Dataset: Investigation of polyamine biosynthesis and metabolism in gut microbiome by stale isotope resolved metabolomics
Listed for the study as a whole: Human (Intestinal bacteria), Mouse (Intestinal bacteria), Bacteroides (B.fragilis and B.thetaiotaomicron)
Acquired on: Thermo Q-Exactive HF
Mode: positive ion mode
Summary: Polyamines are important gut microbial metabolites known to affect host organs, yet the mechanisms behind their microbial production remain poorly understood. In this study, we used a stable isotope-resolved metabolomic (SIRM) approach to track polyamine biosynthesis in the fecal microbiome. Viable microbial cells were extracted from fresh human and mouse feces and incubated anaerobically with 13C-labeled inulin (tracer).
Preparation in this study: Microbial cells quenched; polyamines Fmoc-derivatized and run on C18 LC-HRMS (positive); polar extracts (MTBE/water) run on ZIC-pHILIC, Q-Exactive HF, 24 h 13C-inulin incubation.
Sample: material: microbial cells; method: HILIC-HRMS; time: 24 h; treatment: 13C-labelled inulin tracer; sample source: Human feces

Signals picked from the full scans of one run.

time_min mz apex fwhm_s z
2.13 283.175 1.6e5 6 -
2.13 514.287 1.6e5 5 -
2.13 329.149 1.5e5 6 -
2.13 218.102 1.5e5 5 -
2.13 326.182 1.5e5 4 -
2.13 409.208 1.5e5 5 -
2.13 687.834 1.4e5 6 -
2.13 328.186 1.4e5 5 -
2.13 408.176 1.4e5 6 -
2.13 423.223 1.4e5 5 -
2.13 382.197 1.3e5 6 -
2.13 453.233 1.3e5 5 -
2.13 329.181 1.3e5 5 -
2.13 391.200 1.3e5 4 -
2.13 213.160 1.3e5 10 -
2.13 304.166 1.3e5 6 -
2.14 229.118 9.8e5 5 1
2.14 253.129 7.6e5 7 -
2.14 295.165 6.9e5 5 1
2.14 455.213 6.0e5 5 1
2.14 751.365 4.5e5 6 1
2.14 337.679 4.4e5 6 2
2.14 220.118 3.8e5 6 -
2.14 195.123 3.1e5 9 -
2.14 146.072 2.9e5 6 -
2.14 239.148 2.7e5 5 -
2.14 247.111 2.4e5 4 -
2.14 318.181 2.4e5 5 -
2.14 348.176 2.3e5 5 -
2.14 645.374 2.2e5 5 1
2.14 346.197 2.1e5 6 -
2.14 679.353 2.1e5 6 -
2.14 555.313 2.0e5 4 -
2.14 320.164 2.0e5 5 -
2.14 374.203 1.9e5 5 -
2.14 373.281 1.9e5 5 -
2.14 331.233 1.9e5 9 -
2.14 414.234 1.8e5 5 -
2.14 356.192 1.8e5 5 -
2.14 274.165 1.6e5 7 -
2.14 431.214 1.6e5 5 -
2.14 628.310 1.6e5 6 -
2.14 405.198 1.5e5 6 -
2.14 379.707 1.5e5 5 -
2.14 646.322 1.5e5 6 -
2.14 374.228 1.5e5 4 -
2.14 449.207 1.4e5 6 -
2.14 437.203 1.4e5 5 -
2.14 582.324 1.4e5 5 -
2.14 642.322 1.3e5 7 -
2.14 382.686 1.3e5 4 -
2.14 359.265 2.4e5 5 -
2.14 256.175 1.8e5 5 -
2.14 277.130 1.6e5 6 -
2.14 441.233 1.6e5 5 -
2.14 250.119 1.4e5 3 -
2.14 617.344 1.4e5 5 -
2.15 190.053 2.0e5 7 -
2.15 158.081 1.9e5 6 -
2.15 195.143 1.4e5 7 -
2.15 201.087 6.8e5 8 -
2.15 205.118 6.2e5 6 -
2.15 279.134 4.0e5 13 -
2.15 217.118 3.5e5 8 -
2.15 227.114 3.1e5 9 -
2.15 163.099 2.0e5 7 -
2.15 267.109 1.6e5 8 -
2.16 260.188 1.5e6 8 -
2.16 176.092 1.1e6 9 1
2.16 161.092 1.1e6 10 -
2.16 187.108 8.7e5 8 -
2.16 175.108 8.2e5 8 -
2.16 204.087 8.2e5 8 -
2.16 162.058 5.8e5 8 -
2.16 244.129 5.5e5 9 -
2.16 190.107 5.4e5 6 -
2.16 191.103 5.2e5 8 -
2.16 144.065 5.1e5 10 -
2.16 261.191 5.0e5 9 -
2.16 262.194 4.9e5 8 -
2.16 218.113 4.3e5 8 -
2.16 248.113 3.4e5 7 -
2.16 263.198 3.3e5 8 -
2.16 253.118 3.2e5 5 -
2.16 348.070 3.0e5 7 -
2.16 230.113 2.4e5 9 -
2.16 231.097 2.3e5 9 -
2.16 221.113 2.1e5 7 -
2.16 264.201 1.7e5 8 -
2.16 290.134 1.7e5 5 -
2.16 164.102 1.6e5 10 -
2.16 190.090 1.6e5 5 -
2.16 332.075 1.4e5 3 -
2.16 277.118 1.4e5 6 -
2.16 192.133 1.3e5 6 -
2.16 172.043 1.3e5 5 -
2.21 258.170 2.2e5 12 -
2.21 300.700 2.0e5 10 -
2.21 173.092 1.8e5 14 -
2.21 245.113 1.7e5 14 -
2.21 315.043 1.4e5 9 -
2.21 236.149 1.3e5 9 -
2.22 317.215 5.7e5 11 -
2.22 394.289 4.5e5 7 -
2.22 277.139 4.0e5 10 1
2.22 200.094 3.7e5 10 -
2.22 376.259 2.6e5 8 -
2.22 399.310 1.7e5 8 -
2.22 437.192 1.6e5 11 -
2.22 310.139 1.5e5 10 -
2.22 384.772 1.4e5 7 -
2.22 347.228 1.3e5 5 -
2.23 148.043 1.2e6 10 -
2.23 214.050 7.5e5 9 1
2.23 198.087 3.5e5 10 -
2.23 243.684 3.2e5 10 -
2.23 168.077 2.8e5 8 -
2.23 184.073 2.7e5 6 -
2.23 219.097 2.4e5 7 -
2.23 477.379 2.1e5 8 -
2.23 256.850 2.0e5 8 -
2.23 217.082 2.0e5 8 -
2.23 196.091 1.6e5 8 -
2.23 207.097 1.5e5 16 -
2.23 214.064 1.4e5 4 -
2.23 234.108 1.4e5 10 -
2.23 224.067 1.3e5 6 -
2.23 160.097 1.3e5 10 -
2.23 569.460 1.3e5 8 -
2.24 516.332 3.0e5 9 1
2.24 434.347 1.8e5 8 -
2.24 441.787 1.3e5 7 -
2.25 448.233 1.6e5 9 -
2.25 453.167 1.3e5 9 -
2.26 331.284 2.1e5 9 -
2.28 281.138 3.3e5 16 -
2.28 200.164 2.3e5 16 -
2.28 473.264 1.6e5 12 -
2.29 518.275 1.4e5 10 -
2.29 190.071 1.9e6 11 1
2.29 243.183 1.3e6 10 -
2.29 139.112 1.0e6 38 -
2.29 213.123 8.0e5 15 -
2.29 159.065 6.8e5 10 -
2.29 434.244 6.2e5 17 -
2.29 174.067 5.4e5 12 -
2.29 217.010 4.1e5 10 -
2.29 172.060 4.0e5 8 -
2.29 214.059 3.4e5 14 -
2.29 177.087 3.1e5 17 -
2.29 158.117 2.8e5 10 -
2.29 218.175 2.8e5 8 -
2.29 151.096 2.6e5 4 -
2.29 233.971 2.4e5 7 -
2.29 186.149 2.4e5 9 -
2.29 158.154 2.3e5 8 -
2.29 211.144 2.3e5 10 -
2.29 172.133 2.0e5 12 -
2.29 186.112 2.0e5 8 -
2.29 243.108 1.9e5 4 -
2.29 191.048 1.9e5 5 -
2.29 149.045 1.8e5 5 -
2.29 123.117 1.7e5 9 -
2.29 125.096 1.7e5 24 -
2.29 214.994 1.7e5 9 -
2.29 242.150 1.7e5 14 -
2.29 137.132 1.6e5 20 -
2.29 203.102 1.6e5 18 -
2.29 199.987 1.5e5 9 -
2.29 178.053 1.5e5 8 -
2.29 121.101 1.4e5 13 -
2.29 102.123 1.4e5 2 -
2.29 153.091 1.4e5 9 -
2.29 199.169 1.4e5 16 -
2.29 234.133 1.4e5 5 -
2.29 200.128 1.3e5 11 -
2.29 357.716 1.3e5 10 -
2.29 146.154 1.3e5 9 -
2.29 129.056 1.3e5 7 -
2.29 171.101 1.3e5 9 -
2.29 263.684 1.3e5 11 -
2.29 163.039 1.3e5 4 -
2.30 292.192 1.8e5 2 -
2.33 88.022 1.6e6 9 -
2.33 119.086 6.2e5 10 -
2.33 87.081 4.9e5 3 -
2.33 191.143 4.4e5 19 -
2.33 101.096 4.3e5 7 -
2.33 139.050 4.2e5 11 -
2.33 197.128 3.3e5 13 -
2.33 103.125 3.1e5 9 -
2.33 163.148 2.8e5 17 -
2.33 135.026 2.0e5 9 -
2.33 209.177 2.0e5 15 -
2.33 97.065 1.8e5 8 -
2.33 193.159 1.7e5 17 -
2.33 141.091 1.6e5 10 -
2.33 75.100 1.4e5 3 -
2.33 173.021 1.4e5 20 -
2.33 244.190 2.0e6 22 -
2.33 485.289 1.6e6 21 1
2.33 530.347 1.1e6 18 -
2.33 376.342 4.6e5 22 1
2.33 488.300 4.4e5 26 -
2.33 471.361 4.0e5 9 -
2.33 359.315 3.8e5 8 -
2.33 135.080 2.9e5 14 -
2.33 260.196 2.7e5 15 -
2.33 348.310 2.3e5 9 -
2.33 464.144 1.8e5 2 -
2.33 548.231 1.7e5 9 -
2.33 133.101 1.5e5 5 -
2.33 228.134 1.5e5 10 -
2.33 654.331 1.4e5 4 -
2.36 245.128 2.8e5 9 -
2.36 227.211 1.8e5 4 -
2.37 723.660 2.0e5 17 1
2.37 354.336 1.7e5 24 -
2.37 229.100 1.6e5 14 -
2.37 357.299 1.4e5 16 -
2.38 209.971 1.9e5 8 -
2.38 351.243 1.6e5 8 -
2.38 353.266 1.5e5 10 -
2.38 194.117 1.6e6 8 -
2.38 171.113 1.5e6 25 -
2.38 135.030 1.3e6 11 -
2.38 251.150 1.2e6 10 1
2.38 140.107 9.0e5 10 -
2.38 198.185 8.9e5 18 1
2.38 128.071 7.9e5 14 -
2.38 141.066 7.6e5 9 -
2.38 261.123 4.7e5 10 -
2.38 162.076 4.3e5 14 -
2.38 156.138 3.1e5 6 -
2.38 214.180 2.9e5 14 -
2.38 352.320 2.8e5 23 -
2.38 121.040 2.7e5 5 -
2.38 389.253 2.5e5 9 3
2.38 236.141 2.5e5 11 -
2.38 334.310 2.4e5 18 -
2.38 286.274 2.4e5 28 -
2.38 199.107 2.2e5 10 -
2.38 294.861 2.2e5 5 -
2.38 241.943 2.0e5 6 -
2.38 357.336 1.9e5 20 -
2.38 156.102 1.8e5 11 -
2.38 167.055 1.7e5 6 -
2.38 210.157 1.6e5 9 -
2.38 221.092 1.5e5 6 -
2.38 257.992 1.5e5 13 -
2.38 151.112 1.4e5 6 -
2.38 308.294 1.4e5 20 -
2.38 216.159 1.4e5 5 -
2.38 131.045 1.3e5 8 -
2.38 103.076 1.3e5 12 -
2.38 183.102 1.3e5 3 -
2.40 338.358 1.5e5 12 -
2.41 363.237 1.5e5 6 -
2.42 371.101 7.8e5 6 -
2.42 388.127 2.0e5 7 -
2.42 132.102 1.8e6 2 -
2.42 163.039 1.3e5 9 -
2.43 102.123 3.3e5 2 -
2.43 102.156 2.6e5 3 -
2.44 340.348 8.5e5 30 -
2.44 102.124 6.0e5 6 -
2.44 360.323 4.5e5 13 -
2.44 173.132 4.2e5 19 -
2.44 531.350 3.2e5 18 -
2.44 381.297 3.1e5 14 -
2.44 366.372 2.9e5 26 -
2.44 468.441 2.4e5 16 -
2.44 376.297 1.4e5 13 -
2.44 347.226 1.3e5 12 -
2.44 171.149 2.0e6 30 1
2.44 136.021 1.9e6 39 -
2.44 133.086 1.9e6 2 1
2.44 261.242 1.7e6 6 -
2.44 289.293 1.6e6 41 -
2.44 205.086 1.5e6 6 -
2.44 146.165 1.1e6 26 1
2.44 166.053 1.0e6 18 -
2.44 251.185 9.6e5 3 -
2.44 101.060 9.5e5 2 -
2.44 148.172 9.4e5 20 1
2.44 234.077 9.0e5 18 -
2.44 278.269 8.6e5 58 -
2.44 236.112 8.3e5 5 -
2.44 126.091 6.7e5 6 -
2.44 153.127 6.6e5 29 -
2.44 229.199 6.4e5 21 -
2.44 292.284 6.3e5 61 1
2.44 462.146 6.0e5 17 1
2.44 178.062 5.6e5 13 -
2.44 193.143 5.5e5 3 -
2.44 158.165 5.3e5 43 -
2.44 149.977 5.2e5 5 -
2.44 112.076 5.1e5 6 -
2.44 143.106 5.0e5 4 -
2.44 308.279 4.7e5 18 -
2.44 145.122 4.6e5 3 -
2.44 134.081 4.4e5 10 -
2.44 282.279 4.0e5 16 -
2.44 191.130 3.7e5 12 -
2.44 174.149 3.7e5 3 -
2.44 116.017 3.6e5 4 -
2.44 127.112 3.5e5 6 -
2.44 144.102 3.5e5 11 -
2.44 102.101 3.4e5 2 -
2.44 116.071 3.4e5 25 -
2.44 162.022 3.3e5 6 -
2.44 128.107 3.2e5 11 -
2.44 180.102 3.0e5 3 -
2.44 199.180 2.9e5 9 -
2.44 356.371 2.9e5 28 -
2.44 164.037 2.9e5 10 -
2.44 142.086 2.9e5 8 -
2.44 147.076 2.8e5 19 -
2.44 99.081 2.8e5 3 -
2.44 245.194 2.8e5 19 -
2.44 146.081 2.6e5 16 -
2.44 135.101 2.6e5 26 -
2.44 372.101 2.5e5 13 -
2.44 308.243 2.5e5 5 -
2.44 137.060 2.4e5 7 -
2.44 217.107 2.4e5 13 -
2.44 392.287 2.4e5 3 -
2.44 87.045 2.4e5 6 -
2.44 336.311 2.4e5 19 -
2.44 170.154 2.3e5 22 -
2.44 252.144 2.3e5 9 -
2.44 216.196 2.3e5 8 -
2.44 190.182 2.2e5 26 -
2.44 129.091 2.2e5 7 -
2.44 115.075 2.1e5 2 -
2.44 319.284 2.1e5 9 -
2.44 254.211 2.0e5 22 -
2.44 117.091 2.0e5 5 -
2.44 170.092 2.0e5 7 -
2.44 297.083 1.9e5 14 -
2.44 211.169 1.9e5 2 -
2.44 288.203 1.9e5 13 -
2.44 246.181 1.9e5 10 -
2.44 119.107 1.9e5 2 -
2.44 155.106 1.8e5 16 -
2.44 206.067 1.7e5 14 -
2.44 157.122 1.7e5 9 -
2.44 647.644 1.7e5 16 -
2.44 212.103 1.7e5 5 -
2.44 122.096 1.6e5 8 -
2.44 160.051 1.6e5 15 -
2.44 143.081 1.6e5 3 -
2.44 111.081 1.6e5 4 -
2.44 169.097 1.6e5 8 -
2.44 160.097 1.6e5 3 -
2.44 321.315 1.6e5 8 -
2.44 59.050 1.6e5 3 -
2.44 184.082 1.6e5 2 -
2.44 187.126 1.5e5 11 -
2.44 202.085 1.5e5 3 -
2.44 168.015 1.5e5 6 -
2.44 127.075 1.5e5 11 -
2.44 116.107 1.4e5 2 -
2.44 84.081 1.4e5 4 -
2.44 362.986 1.4e5 7 -
2.44 405.273 1.4e5 6 -
2.44 198.149 1.4e5 6 -
2.44 210.170 1.4e5 3 -
2.44 147.113 1.3e5 5 -
2.44 117.102 1.3e5 8 -
2.45 310.310 1.5e6 30 1
2.45 60.045 9.2e5 4 -
2.45 88.076 6.2e5 5 -
2.45 536.165 5.5e5 16 1
2.45 408.308 3.7e5 11 -
2.45 103.125 3.6e5 3 -
2.45 242.175 2.3e5 8 -
2.45 215.164 2.0e5 9 -
2.45 340.357 1.8e5 20 -
2.45 333.299 1.7e5 3 -
2.45 83.061 1.7e5 3 -
2.45 346.331 1.6e5 4 -
2.45 181.158 1.6e5 11 -
2.45 151.974 1.5e5 8 -
2.45 156.077 1.4e5 4 -
2.45 148.097 1.4e5 8 -
2.45 252.109 1.4e5 5 -
2.45 197.153 1.3e5 4 -
2.45 432.387 2.4e5 33 -
2.48 383.399 2.0e6 35 -
2.48 336.326 1.2e6 32 -
2.48 209.153 1.0e6 23 -
2.48 431.384 8.8e5 35 -
2.48 208.169 7.7e5 20 -
2.48 440.409 3.9e5 20 -
2.48 134.045 2.7e5 16 -
2.48 318.300 2.4e5 9 -
2.48 167.093 2.2e5 7 -
2.48 334.478 2.2e5 7 -
2.48 290.296 1.8e5 16 -
